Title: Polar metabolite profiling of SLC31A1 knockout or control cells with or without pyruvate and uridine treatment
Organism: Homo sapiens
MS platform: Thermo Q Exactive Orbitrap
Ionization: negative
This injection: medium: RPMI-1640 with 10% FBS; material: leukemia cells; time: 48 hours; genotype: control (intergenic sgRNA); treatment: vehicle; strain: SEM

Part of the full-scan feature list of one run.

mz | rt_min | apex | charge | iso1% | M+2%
351.057 | 8.93 | 5.6e7 | - | - | -
86.001 | 8.93 | 1.6e6 | - | - | -
112.988 | 8.95 | 3.1e6 | - | - | -
175.085 | 8.98 | 7.2e6 | - | - | -
175.035 | 8.98 | 5.8e6 | - | - | -
127.004 | 9.00 | 8.8e6 | - | - | -
145.062 | 9.00 | 5.4e6 | 1 | 6 | -
175.048 | 9.00 | 1.6e6 | - | - | -
175.038 | 9.02 | 2.8e6 | - | - | -
175.050 | 9.02 | 2.1e6 | - | - | -
331.072 | 9.07 | 4.9e6 | 1 | 15 | -
195.051 | 9.07 | 2.8e6 | - | - | -
391.089 | 9.07 | 2.3e6 | - | - | -
247.046 | 9.10 | 2.2e6 | - | - | -
131.046 | 9.10 | 2.0e6 | - | - | -
406.009 | 9.12 | 1.9e6 | 1 | 19 | 4
175.018 | 9.12 | 7.5e6 | - | - | -
409.099 | 9.12 | 4.2e6 | - | - | -
323.063 | 9.12 | 2.6e6 | 1 | 19 | -
375.038 | 9.12 | 2.2e6 | - | - | -
145.014 | 9.15 | 8.5e6 | - | - | -
367.052 | 9.17 | 1.1e7 | - | - | -
321.047 | 9.17 | 1.9e6 | - | - | -
385.063 | 9.20 | 4.1e6 | 1 | 16 | -
105.019 | 9.20 | 2.0e6 | - | - | -
368.056 | 9.20 | 1.7e6 | 1 | 23 | -
94.981 | 9.25 | 4.7e6 | - | - | -
175.017 | 9.25 | 4.6e6 | - | - | -
277.944 | 9.25 | 4.1e6 | - | - | -
135.030 | 9.32 | 4.3e6 | - | - | -
305.052 | 9.32 | 2.6e6 | - | - | -
174.964 | 9.32 | 1.6e6 | - | - | -
277.057 | 9.37 | 9.4e6 | 1 | 12 | -
335.062 | 9.37 | 2.4e6 | 1 | 11 | -
426.956 | 9.37 | 1.6e6 | 1 | 18 | 8
146.046 | 9.40 | 6.8e7 | 1 | 6 | 1
128.035 | 9.40 | 1.0e7 | 1 | 5 | -
94.981 | 9.42 | 4.5e6 | - | - | -
435.079 | 9.44 | 9.0e6 | - | - | -
214.049 | 9.44 | 1.6e6 | - | - | -
174.041 | 9.47 | 5.9e6 | - | - | -
436.082 | 9.47 | 1.6e6 | 1 | 22 | -
135.030 | 9.52 | 4.0e6 | - | - | -
182.059 | 9.54 | 6.8e6 | 1 | 6 | -
96.970 | 9.54 | 6.6e6 | - | - | -
244.059 | 9.54 | 3.9e6 | - | - | -
168.043 | 9.54 | 1.8e6 | - | - | -
132.030 | 9.57 | 1.7e6 | - | - | -
135.030 | 9.59 | 3.5e6 | - | - | -
394.966 | 9.61 | 1.3e7 | 1 | 17 | 9
304.061 | 9.61 | 1.1e7 | 1 | 9 | 5
257.982 | 9.61 | 1.7e6 | 1 | 16 | 17
503.055 | 9.62 | 2.1e7 | 1 | 19 | 10
75.009 | 9.62 | 1.2e7 | - | - | -
506.058 | 9.62 | 1.8e6 | 1 | 21 | 9
87.009 | 9.64 | 7.6e6 | - | - | -
94.981 | 9.67 | 4.8e6 | - | - | -
171.007 | 9.72 | 5.3e6 | 1 | 4 | -
105.019 | 9.76 | 2.1e6 | - | - | -
401.058 | 9.79 | 9.9e6 | - | - | -
89.024 | 9.79 | 2.3e6 | - | - | -
123.999 | 9.79 | 1.7e6 | - | - | -
275.041 | 9.79 | 1.6e6 | 1 | 12 | -
191.020 | 9.81 | 5.6e7 | 1 | 7 | 1
209.030 | 9.81 | 2.0e7 | 1 | 7 | -
409.044 | 9.81 | 1.0e7 | 1 | 14 | 4
165.041 | 9.81 | 5.6e6 | 1 | 6 | -
135.030 | 9.81 | 3.7e6 | - | - | -
85.030 | 9.81 | 3.2e6 | - | - | -
391.033 | 9.83 | 3.9e6 | - | - | -
339.058 | 9.83 | 1.8e6 | - | - | -
427.054 | 9.84 | 7.5e6 | 1 | 15 | 4
383.047 | 9.84 | 5.8e6 | 1 | 13 | 4
408.048 | 9.84 | 2.4e6 | - | - | -
426.023 | 9.86 | 2.3e7 | 1 | 11 | 3
147.030 | 9.86 | 5.3e7 | 1 | 6 | 1
129.019 | 9.86 | 4.3e7 | 1 | 5 | 1
87.009 | 9.86 | 1.7e7 | - | - | -
419.069 | 9.86 | 7.9e6 | - | - | -
99.009 | 9.86 | 6.0e6 | - | - | -
117.019 | 9.86 | 3.2e6 | 1 | 4 | -
111.009 | 9.89 | 1.1e7 | 1 | 5 | -
101.024 | 9.89 | 4.0e6 | - | - | -
164.057 | 9.89 | 2.7e6 | - | - | -
83.014 | 9.89 | 2.2e6 | 1 | 5 | -
87.009 | 9.91 | 1.7e7 | - | - | -
426.056 | 9.91 | 1.9e6 | - | - | -
606.076 | 9.94 | 4.9e6 | 1 | 19 | 7
123.999 | 9.94 | 1.7e6 | - | - | -
231.051 | 9.94 | 1.5e6 | 1 | 9 | -
94.981 | 9.99 | 4.7e6 | - | - | -
257.982 | 10.01 | 1.5e6 | - | - | -
425.039 | 10.04 | 4.4e6 | 1 | 11 | -
407.028 | 10.04 | 3.5e6 | 1 | 13 | -
341.073 | 10.04 | 3.0e6 | - | - | -
163.025 | 10.06 | 2.7e7 | 1 | 6 | 1
207.015 | 10.06 | 2.6e7 | 1 | 6 | 2
423.023 | 10.09 | 7.9e6 | 1 | 14 | -
415.037 | 10.09 | 5.6e6 | 1 | 13 | 2
422.027 | 10.09 | 2.1e6 | - | - | -
